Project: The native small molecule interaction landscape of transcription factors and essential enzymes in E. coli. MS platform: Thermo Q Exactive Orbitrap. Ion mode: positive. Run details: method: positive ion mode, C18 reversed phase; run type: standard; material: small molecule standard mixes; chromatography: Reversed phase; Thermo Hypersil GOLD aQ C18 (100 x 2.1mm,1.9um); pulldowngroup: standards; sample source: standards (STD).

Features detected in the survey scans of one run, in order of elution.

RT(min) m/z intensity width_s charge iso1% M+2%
3.85 361.237 1.6e5 4 - - -
3.85 283.154 1.5e5 6 - - -
3.85 408.323 1.1e5 43 - - -
3.85 194.118 7.7e4 226 - - -
3.85 300.181 7.4e4 4 - - -
3.85 401.217 6.5e4 6 - - -
3.85 355.084 6.3e4 11 - - -
3.85 473.147 5.8e4 4 - - -
3.85 277.129 5.6e4 18 - - -
3.85 259.063 5.4e4 8 - - -
3.85 259.118 5.1e4 21 - - -
3.85 472.227 4.5e4 36 - - -
3.85 411.110 4.1e4 6 - - -
3.85 245.175 3.5e4 6 - - -
3.85 575.002 2.5e4 22 - - -
3.87 391.228 2.5e5 5 - - -
3.87 477.177 2.4e5 4 - - -
3.87 245.078 2.3e5 5 - - -
3.87 520.176 2.2e5 5 - - -
3.87 593.077 2.1e5 5 1 27 -
3.87 565.082 2.1e5 4 1 35 -
3.87 269.190 2.1e5 5 - - -
3.87 463.200 2.0e5 5 - - -
3.87 367.188 2.0e5 5 - - -
3.87 579.097 1.9e5 4 - - -
3.87 173.961 1.8e5 6 - - -
3.87 425.236 1.6e5 5 - - -
3.87 385.177 1.3e5 5 - - -
3.87 431.175 1.3e5 5 - - -
3.87 383.078 1.3e5 5 - - -
3.87 541.188 1.3e5 4 - - -
3.87 371.240 1.2e5 5 - - -
3.87 601.058 1.2e5 5 - - -
3.87 281.190 1.1e5 5 - - -
3.87 253.158 1.1e5 5 - - -
3.87 515.132 1.0e5 5 - - -
3.87 283.205 1.0e5 4 - - -
3.87 320.294 9.5e4 7 - - -
3.87 437.116 9.4e4 5 - - -
3.87 439.227 9.3e4 4 - - -
3.87 267.174 8.8e4 4 - - -
3.87 506.160 8.2e4 4 - - -
3.87 615.074 8.2e4 6 - - -
3.87 265.195 8.2e4 4 - - -
3.87 478.163 8.1e4 4 - - -
3.87 233.154 7.9e4 11 - - -
3.87 163.111 7.8e4 6 - - -
3.87 271.205 7.7e4 5 - - -
3.87 275.179 7.1e4 4 - - -
3.87 241.158 7.0e4 5 - - -
3.87 577.104 6.8e4 4 - - -
3.87 171.117 6.8e4 5 - - -
3.87 223.097 6.6e4 5 - - -
3.87 173.096 6.3e4 5 - - -
3.87 431.244 6.0e4 5 - - -
3.87 433.167 5.9e4 5 - - -
3.87 229.158 5.8e4 6 - - -
3.87 483.168 5.7e4 5 - - -
3.87 273.078 5.5e4 7 - - -
3.87 189.127 5.3e4 6 - - -
3.87 185.132 5.2e4 5 - - -
3.87 268.860 5.1e4 7 - - -
3.87 287.094 5.0e4 7 - - -
3.87 277.917 4.9e4 6 - - -
3.87 337.073 4.9e4 8 - - -
3.87 183.117 4.6e4 4 - - -
3.87 182.097 4.3e4 120 - - -
3.87 203.143 3.5e4 9 - - -
3.87 168.917 3.5e4 25 - - -
3.87 248.212 3.2e4 15 - - -
3.87 299.295 2.8e4 14 - - -
3.87 199.097 2.7e4 9 - - -
3.87 341.196 2.5e4 26 - - -
3.87 379.085 2.5e4 11 - - -
3.87 353.195 2.5e4 15 - - -
3.87 557.011 2.4e4 29 - - -
3.88 282.112 8.8e4 4 - - -
3.88 396.126 8.5e4 4 - - -
3.88 247.169 8.5e4 9 - - -
3.88 233.117 4.8e4 11 - - -
3.88 269.081 4.3e4 5 - - -
3.88 464.374 4.3e4 40 - - -
3.88 362.217 3.5e4 8 - - -
3.88 390.312 3.4e4 36 - - -
3.88 187.111 3.3e4 4 - - -
3.88 280.941 2.8e4 9 - - -
3.88 542.995 2.8e4 30 - - -
3.88 307.153 2.8e4 25 - - -
3.88 295.153 2.7e4 40 - - -
3.88 323.924 2.5e4 51 - - -
3.88 297.147 2.4e4 44 - - -
3.88 181.050 2.4e4 8 - - -
3.88 425.215 2.4e4 11 - - -
3.90 295.063 9.8e4 5 - - -
3.90 322.107 8.3e4 6 - - -
3.90 309.078 6.5e4 4 - - -
3.90 307.096 5.8e4 6 - - -
3.90 235.063 5.7e4 4 - - -
3.90 244.206 4.9e4 7 - - -
3.90 475.007 4.0e4 46 - - -
3.90 245.115 3.8e4 8 - - -
3.90 372.878 2.8e4 47 - - -
3.90 205.970 2.6e4 73 - - -
3.92 226.180 2.8e5 5 - - -
3.92 264.105 1.3e5 4 - - -
3.92 373.129 8.2e4 5 - - -
3.92 286.087 7.2e4 4 - - -
3.92 298.110 6.7e4 4 - - -
3.92 244.191 5.2e4 4 - - -
3.92 273.110 3.6e4 7 - - -
3.92 283.884 2.7e4 8 - - -
3.92 270.860 2.1e4 8 - - -
3.94 255.159 2.7e5 5 - - -
3.94 268.155 1.9e5 4 - - -
3.94 638.303 1.3e5 4 - - -
3.94 195.102 1.3e5 8 - - -
3.94 180.136 7.4e4 4 - - -
3.94 277.141 7.1e4 9 - - -
3.94 258.079 6.5e4 4 - - -
3.94 276.090 6.2e4 4 - - -
3.94 415.088 6.0e4 8 - - -
3.94 341.105 5.1e4 20 - - -
3.94 150.951 3.6e4 26 - - -
3.94 283.063 3.3e4 10 - - -
3.94 409.285 3.3e4 5 - - -
3.94 186.928 3.2e4 15 - - -
3.94 460.991 3.1e4 9 - - -
3.94 343.085 2.9e4 9 - - -
3.94 262.916 2.8e4 12 - - -
3.94 282.920 2.7e4 15 - - -
3.95 356.280 1.3e5 5 - - -
3.95 228.196 9.1e4 4 - - -
3.95 301.074 6.6e4 11 - - -
3.95 250.178 6.1e4 4 - - -
3.95 353.032 4.2e4 4 - - -
3.95 342.187 3.8e4 10 - - -
3.95 254.889 3.8e4 14 - - -
3.95 339.054 3.8e4 4 - - -
3.95 311.168 3.3e4 12 - - -
3.95 211.097 3.0e4 7 - - -
3.95 300.886 2.9e4 26 - - -
3.95 507.014 2.4e4 11 - - -
3.95 269.138 2.1e4 4 - - -
3.97 417.153 2.2e5 6 - - -
3.97 395.171 1.2e5 6 - - -
3.97 412.197 1.1e5 6 - - -
3.97 487.164 9.7e4 6 - - -
3.97 279.094 7.4e4 4 - - -
3.97 213.076 4.9e4 4 - - -
3.97 455.226 3.9e4 6 - - -
3.97 450.271 2.8e4 4 - - -
3.97 257.175 2.2e4 4 - - -
3.99 223.133 2.5e5 6 - - -
3.99 415.233 1.6e5 7 - - -
3.99 397.223 3.7e4 24 - - -
3.99 226.894 3.3e4 14 - - -
3.99 189.091 3.2e4 4 - - -
3.99 171.063 2.4e4 24 - - -
3.99 332.859 2.1e4 8 - - -
4.01 217.159 1.9e5 4 - - -
4.01 411.239 1.3e5 5 - - -
4.01 429.249 1.3e5 5 - - -
4.01 451.232 6.5e4 5 - - -
4.01 668.298 6.3e4 7 - - -
4.01 349.201 2.1e4 8 - - -
4.01 341.880 2.0e4 10 - - -
4.01 222.000 2.0e4 7 - - -
4.03 246.243 3.0e5 8 1 15 -
4.03 163.076 2.1e5 7 - - -
4.03 231.138 1.1e5 8 - - -
4.05 239.107 2.5e5 5 1 17 -
4.05 179.107 2.3e5 8 - - -
4.05 199.076 2.3e5 4 - - -
4.05 159.081 2.0e5 5 - - -
4.05 303.090 1.8e5 5 - - -
4.05 724.340 1.3e5 4 - - -
4.05 413.126 9.2e4 5 - - -
4.05 309.146 8.2e4 5 - - -
4.05 167.143 8.0e4 13 - - -
4.05 201.091 7.1e4 4 - - -
4.05 357.100 6.8e4 12 - - -
4.05 287.164 5.3e4 7 - - -
4.05 349.144 5.0e4 4 - - -
4.05 240.196 4.6e4 5 - - -
4.05 258.207 3.9e4 4 - - -
4.05 325.163 3.5e4 26 - - -
4.05 356.207 3.4e4 4 - - -
4.05 199.112 3.2e4 5 - - -
4.05 333.206 3.0e4 8 - - -
4.05 383.244 2.2e4 6 - - -
4.05 328.321 2.2e4 11 - - -
4.05 301.111 2.0e4 9 - - -
4.06 198.186 3.0e5 5 - - -
4.06 361.066 2.7e5 5 - - -
4.06 223.064 2.5e5 15 - - -
4.06 197.096 2.5e5 5 - - -
4.06 373.133 2.4e5 5 - - -
4.06 393.091 2.0e5 4 - - -
4.06 369.099 1.9e5 5 - - -
4.06 387.110 1.7e5 4 - - -
